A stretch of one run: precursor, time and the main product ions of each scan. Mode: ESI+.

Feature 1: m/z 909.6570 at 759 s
#m/z (Th),Rel. Int.
105.112,2
219.159,1
273.187,1
339.114,1
425.222,1
432.354,1
578.311,1
595.319,1
633.162,1
637.425,1
695.880,2
715.479,2
723.398,1
781.311,2
781.694,1
876.069,1
892.320,2
909.651,100

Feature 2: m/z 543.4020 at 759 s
#m/z (Th),Rel. Int.
96.082,41
133.091,36
172.093,48
178.135,30
206.179,31
247.049,31
255.018,30
269.112,31
289.185,33
327.093,33
406.333,38
414.060,33
414.654,30
425.309,30
461.920,39
463.187,41
482.433,33
483.322,100
503.375,31
504.160,31
533.050,31

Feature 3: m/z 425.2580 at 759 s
#m/z (Th),Rel. Int.
100.110,44
102.061,33
121.029,30
124.111,30
128.058,30
133.089,62
159.124,66
161.048,74
173.144,71
204.183,33
209.116,30
211.163,38
216.111,31
223.022,30
229.124,43
258.182,30
287.125,31
296.247,33
314.849,33
344.206,34
369.215,33
369.255,30
380.267,57
384.039,48
385.239,33
385.314,100

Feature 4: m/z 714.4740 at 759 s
#m/z (Th),Rel. Int.
59.047,3
103.083,8
112.096,3
201.130,5
207.061,6
229.110,3
250.146,3
413.266,3
440.882,4
443.355,5
515.332,6
527.327,4
547.330,7
619.932,3
653.911,3
674.990,8
683.842,3
694.713,3
705.906,3
706.942,3
714.481,100

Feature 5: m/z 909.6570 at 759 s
#m/z (Th),Rel. Int.
207.113,3
240.053,2
431.140,2
447.369,2
519.254,2
553.130,2
587.172,2
604.379,2
696.497,2
779.957,2
796.208,2
827.959,5
843.272,3
870.126,3
894.778,2
909.658,100

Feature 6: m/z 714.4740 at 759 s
#m/z (Th),Rel. Int.
87.054,6
117.092,3
132.082,5
147.002,3
177.081,4
233.182,8
246.150,6
289.189,11
299.134,3
353.124,3
395.867,4
400.278,4
463.014,4
465.255,3
530.716,5
537.978,3
588.932,4
622.593,5
641.427,3
675.401,4
686.385,4
697.447,5
711.083,5
714.470,100

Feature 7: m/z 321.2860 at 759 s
#m/z (Th),Rel. Int.
55.054,5
67.053,9
67.058,8
69.069,29
69.076,12
71.086,7
77.037,13
79.056,8
81.069,55
81.075,21
83.086,40
91.058,10
93.070,36
93.076,18
95.086,100
97.065,14
97.100,23
97.104,37
107.088,17
108.096,8
109.103,85
111.081,7
111.122,19
121.103,37
123.120,29
125.134,8
135.120,41
137.136,9
149.137,9
163.153,11
167.074,6
167.154,9
177.165,8
208.224,7
265.018,13
281.056,37

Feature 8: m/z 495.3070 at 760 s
#m/z (Th),Rel. Int.
263.131,4
271.076,10
271.085,5
337.192,4
383.205,100
384.214,20

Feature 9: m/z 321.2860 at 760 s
#m/z (Th),Rel. Int.
55.055,8
67.052,5
67.056,11
67.062,5
69.069,19
69.073,18
70.076,7
77.041,6
79.052,6
79.056,10
79.061,7
81.071,74
81.078,10
83.087,44
91.057,9
93.070,41
95.086,100
97.102,55
107.087,31
109.099,31
109.106,31
111.082,17
111.116,8
111.123,6
121.103,63
123.116,12
123.122,18
125.095,8
135.116,27
135.130,5
137.136,5
149.134,23
151.155,9
163.153,9
177.169,7
303.307,9

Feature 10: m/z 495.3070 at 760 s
#m/z (Th),Rel. Int.
271.082,18
337.198,4
383.205,100
384.207,11
384.227,4

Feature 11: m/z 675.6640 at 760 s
#m/z (Th),Rel. Int.
303.304,7
321.318,15
338.342,100
339.348,20

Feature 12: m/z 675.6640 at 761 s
#m/z (Th),Rel. Int.
303.307,8
321.318,20
322.320,4
338.342,100
339.346,13

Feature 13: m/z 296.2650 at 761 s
#m/z (Th),Rel. Int.
79.057,19
81.072,45
83.086,48
91.056,19
93.074,100
97.067,38
97.100,23
97.105,20
97.109,19
100.084,76
111.118,64
121.095,22
124.103,20
128.121,21
133.024,20
134.947,29
135.118,78
149.130,36
152.068,23
168.184,46
168.977,20
171.155,23
172.085,24
172.111,24
173.105,23
184.210,31
199.153,47
223.196,23
241.122,24
254.287,27
256.271,52
266.096,47
267.210,28
280.114,27
280.201,39
282.118,20

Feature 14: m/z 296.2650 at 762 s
#m/z (Th),Rel. Int.
69.066,17
70.063,15
71.088,14
83.088,19
85.103,14
100.074,14
105.068,14
105.075,32
107.086,16
108.992,14
114.093,19
114.098,14
115.093,21
121.098,13
121.104,23
123.118,14
135.125,15
141.055,17
142.117,14
153.126,14
156.135,15
163.141,15
181.096,15
181.107,14
184.105,15
194.097,33
213.111,18
222.121,25
237.240,100
240.098,27
254.145,28
256.261,14
268.122,16
280.124,20
281.132,14
282.134,15

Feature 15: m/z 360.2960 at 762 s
#m/z (Th),Rel. Int.
89.023,32
116.052,32
123.122,38
141.065,35
171.124,73
175.061,29
187.009,35
189.128,29
204.105,32
206.159,37
211.150,41
233.073,51
234.230,40
269.077,29
277.155,38
291.153,41
310.224,29
314.281,43
319.235,100
321.036,29
324.270,29
332.338,37
342.145,32
346.264,33

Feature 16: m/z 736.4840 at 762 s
#m/z (Th),Rel. Int.
133.085,36
164.019,88
175.144,80
233.176,44
255.152,37
331.197,54
340.192,53
357.169,36
363.992,31
373.094,31
454.330,36
484.320,32
501.133,44
506.829,56
533.380,39
549.625,49
569.514,41
602.231,100
602.847,46
634.428,31
708.438,32
711.922,32

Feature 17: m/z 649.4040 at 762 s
#m/z (Th),Rel. Int.
101.103,14
108.095,100
115.074,13
117.093,90
175.131,13
269.145,16
291.224,15
305.259,14
343.239,19
357.148,17
359.253,27
363.119,14
377.075,13
393.301,18
405.230,19
411.205,20
422.170,14
431.272,16
454.764,14
489.313,17
490.314,16
512.366,13
513.004,13
515.265,17
531.115,18
621.021,13
621.074,15
641.743,14

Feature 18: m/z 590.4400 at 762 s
#m/z (Th),Rel. Int.
180.078,31
217.175,28
238.126,43
255.143,26
280.218,39
284.129,28
303.110,20
327.249,21
330.241,27
340.032,20
347.323,21
350.304,23
367.231,22
401.290,20
467.374,49
506.378,25
549.393,20
551.829,26
590.440,100

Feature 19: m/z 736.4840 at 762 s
#m/z (Th),Rel. Int.
264.207,1
312.847,1
322.236,1
336.987,1
367.245,1
400.964,1
446.432,1
478.486,1
552.754,1
556.159,1
614.916,1
621.761,1
622.205,1
651.373,1
652.935,1
688.935,1
709.461,1
736.494,100

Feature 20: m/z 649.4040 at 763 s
#m/z (Th),Rel. Int.
80.947,29
88.051,56
101.101,27
108.082,37
115.082,27
166.125,30
175.130,37
177.092,26
195.214,26
233.177,29
263.944,34
291.211,26
314.994,33
328.167,31
344.216,29
393.188,26
413.130,54
477.316,29
481.120,29
575.410,33
602.469,30
610.339,34
622.720,100
631.393,30
631.475,33
646.378,26

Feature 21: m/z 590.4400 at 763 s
#m/z (Th),Rel. Int.
101.055,80
150.129,60
233.222,60
270.148,60
276.017,60
347.254,77
362.091,87
376.190,73
378.330,63
463.956,97
481.393,73
513.407,70
525.664,63
551.319,100
559.118,83
569.485,60
573.381,97

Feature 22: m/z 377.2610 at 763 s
#m/z (Th),Rel. Int.
79.061,36
106.080,43
125.022,27
125.047,27
125.095,27
135.022,57
135.117,27
137.043,26
139.055,36
144.094,44
148.950,28
150.047,52
151.063,59
162.048,25
165.080,100
167.050,31
167.062,46
172.125,57
177.079,64
189.807,31
191.090,35
195.090,30
207.125,31
213.114,31
237.140,23
239.161,32
263.066,25
301.748,46
327.098,26
333.131,27
335.181,40
336.211,35
337.234,43
359.089,26
360.253,26
364.902,30

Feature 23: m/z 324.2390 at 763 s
#m/z (Th),Rel. Int.
121.110,100
124.995,40
129.068,37
131.090,60
153.129,38
156.088,32
171.090,33
209.191,30
222.999,35
224.138,30
228.167,30
238.069,30
242.948,37
253.184,38
266.198,33
268.252,48
283.256,100
283.269,65
284.099,42
284.262,42
284.271,74
295.820,37
311.075,40
318.146,33
319.147,30
324.236,72

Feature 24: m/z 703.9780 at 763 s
#m/z (Th),Rel. Int.
157.126,12
178.137,7
216.879,8
233.189,21
264.190,18
313.284,7
364.129,11
421.045,6
426.223,7
430.300,6
497.298,6
506.886,7
547.342,9
563.504,100
564.516,35
573.128,6
603.413,6
621.386,6
622.476,7
645.459,7
668.421,6
681.961,6
703.968,11

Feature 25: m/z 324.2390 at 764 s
#m/z (Th),Rel. Int.
93.037,30
93.067,21
97.070,29
97.108,39
111.082,18
151.110,33
187.137,21
199.141,31
199.149,28
210.139,18
215.173,18
237.143,19
247.136,24
265.082,26
268.208,45
279.091,24
283.074,46
283.251,22
283.262,100
284.276,26
295.135,18
318.194,30

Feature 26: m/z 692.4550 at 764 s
#m/z (Th),Rel. Int.
175.143,29
288.255,24
301.089,27
302.083,29
319.268,61
342.186,50
353.126,22
360.254,22
385.190,26
397.301,37
401.221,100
414.279,22
421.254,30
423.227,49
463.257,23
463.731,55
481.329,66
487.493,24
489.352,22
494.401,22
511.286,29
523.382,26
531.075,24
551.506,49
552.499,24
576.268,28
577.096,26
636.212,63
640.394,28
641.924,56

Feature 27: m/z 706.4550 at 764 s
#m/z (Th),Rel. Int.
127.151,33
133.083,40
191.075,36
205.133,44
229.134,33
259.091,35
273.195,35
521.692,45
522.713,62
527.321,100
541.350,62
564.524,38
584.748,42
586.410,69
614.366,44
614.392,96
621.367,36
624.979,40
658.481,33
661.409,38
661.429,56
662.548,51
666.897,36
674.445,67
679.439,33
693.234,40
693.711,44

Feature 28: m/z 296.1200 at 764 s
#m/z (Th),Rel. Int.
81.026,21
91.053,21
95.090,55
111.119,28
136.080,23
169.105,25
170.096,21
195.041,48
198.129,30
200.153,23
211.072,24
218.018,25
225.154,100
227.084,29
237.160,48
250.155,36
253.101,31
254.183,24
256.262,55
266.103,22
266.116,87
280.132,28

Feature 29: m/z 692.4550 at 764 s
#m/z (Th),Rel. Int.
157.118,2
176.143,2
225.050,1
283.178,2
340.081,1
356.980,1
365.026,1
406.870,2
413.259,1
414.273,2
472.829,1
489.326,1
515.112,2
537.509,1
551.511,2
552.495,1
561.554,1
599.119,1
614.732,1
675.326,1
692.464,100

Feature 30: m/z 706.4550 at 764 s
#m/z (Th),Rel. Int.
175.136,2
375.289,4
429.099,2
475.235,2
478.978,2
516.420,3
540.075,2
551.493,2
563.517,2
590.562,2
597.142,2
635.421,2
648.032,2
661.356,2
666.986,2
670.469,2
680.237,2
683.549,3
706.460,100

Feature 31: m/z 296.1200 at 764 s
#m/z (Th),Rel. Int.
72.043,54
74.062,49
88.026,56
95.050,58
95.086,47
109.098,42
112.992,42
122.108,49
153.073,44
181.105,58
186.109,56
200.045,56
211.035,42
212.971,67
224.150,47
225.143,44
227.161,44
241.092,42
254.097,42
256.257,100
261.814,54
267.104,49
281.128,63

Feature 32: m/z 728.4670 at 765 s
#m/z (Th),Rel. Int.
97.109,100
177.114,51
179.134,37
184.099,37
263.214,65
285.258,41
342.822,41
367.165,43
385.727,37
398.281,47
489.966,84
500.298,55
512.294,41
519.264,49
577.750,37
601.123,39
643.457,71
667.143,43
685.472,55
688.469,41
694.469,80
699.390,41
699.471,55
704.973,86
713.015,51
715.592,45

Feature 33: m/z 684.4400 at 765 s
#m/z (Th),Rel. Int.
127.153,40
189.089,92
203.177,58
221.147,100
339.834,66
349.912,40
430.994,60
475.393,50
543.481,48
563.168,36
568.315,42
574.374,64
591.950,36
641.947,82
667.279,40
667.546,36
671.352,40

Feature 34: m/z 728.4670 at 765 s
#m/z (Th),Rel. Int.
117.092,26
214.151,100
271.271,26
301.074,35
303.810,32
337.236,31
338.239,31
343.019,25
391.022,29
449.344,25
457.305,99
485.239,26
497.417,25
519.260,29
560.945,26
573.499,25
577.512,26
589.353,26
590.985,25
601.378,44
615.355,56
645.392,26
655.942,46
699.984,57
714.442,65
715.945,31
726.643,29

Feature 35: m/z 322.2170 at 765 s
#m/z (Th),Rel. Int.
93.077,69
95.086,45
95.091,48
98.107,39
112.128,100
121.105,49
172.118,39
177.128,47
191.073,80
198.124,41
209.129,51
212.113,45
223.146,59
235.105,90
251.168,59
264.146,67
265.183,39
279.087,41
280.303,55
281.046,39
281.055,36
282.051,37
282.062,73
298.927,41
322.217,100

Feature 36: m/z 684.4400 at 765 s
#m/z (Th),Rel. Int.
205.144,3
210.150,8
279.168,5
283.131,3
299.132,3
323.257,4
355.059,3
374.129,4
390.231,4
443.023,3
456.381,4
475.410,3
515.282,4
517.072,3
523.390,3
555.919,4
569.362,6
571.314,3
583.400,3
587.511,6
588.347,4
639.283,3
641.936,14
655.442,7
656.344,4
676.835,4
684.449,100

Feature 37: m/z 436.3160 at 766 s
#m/z (Th),Rel. Int.
122.958,8
143.085,3
149.025,100
149.037,14
150.065,4
154.026,3
166.957,4
173.045,4
184.892,6
195.125,5
197.138,4
233.142,4
238.229,5
283.940,3
284.171,3
289.163,4
296.229,3
335.192,3
391.305,6
394.305,3
395.336,18
419.408,3
420.288,3

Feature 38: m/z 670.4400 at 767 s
#m/z (Th),Rel. Int.
144.064,26
301.079,26
303.170,100
322.884,38
323.248,27
342.186,23
345.688,32
393.300,47
412.309,38
438.337,26
449.877,31
475.715,26
502.296,29
506.595,47
588.958,38
627.405,47
629.284,32
631.200,31
641.438,26
653.192,33
653.453,26
659.237,28

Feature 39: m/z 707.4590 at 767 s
#m/z (Th),Rel. Int.
101.060,21
175.127,19
265.169,24
317.139,21
326.884,28
329.004,24
337.760,20
410.393,20
421.149,31
423.209,26
488.447,25
496.758,46
497.231,24
503.110,18
533.380,19
534.394,39
594.643,21
615.401,20
662.438,100
666.443,18
667.296,36
678.911,41
682.388,21

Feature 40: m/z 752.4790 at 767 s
#m/z (Th),Rel. Int.
241.053,2
350.050,2
394.221,1
402.182,1
410.216,3
413.275,2
449.000,2
467.061,2
582.872,1
590.018,1
601.486,1
631.480,1
644.137,2
649.315,1
662.424,1
663.439,1
666.827,1
708.059,1
709.450,2
713.448,2
752.489,100

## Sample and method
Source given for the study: cover crops
Preparation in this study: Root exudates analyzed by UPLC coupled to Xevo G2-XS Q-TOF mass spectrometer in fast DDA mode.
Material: root exudate
Data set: CoverCrop RootExudates LCMS/MS DDA
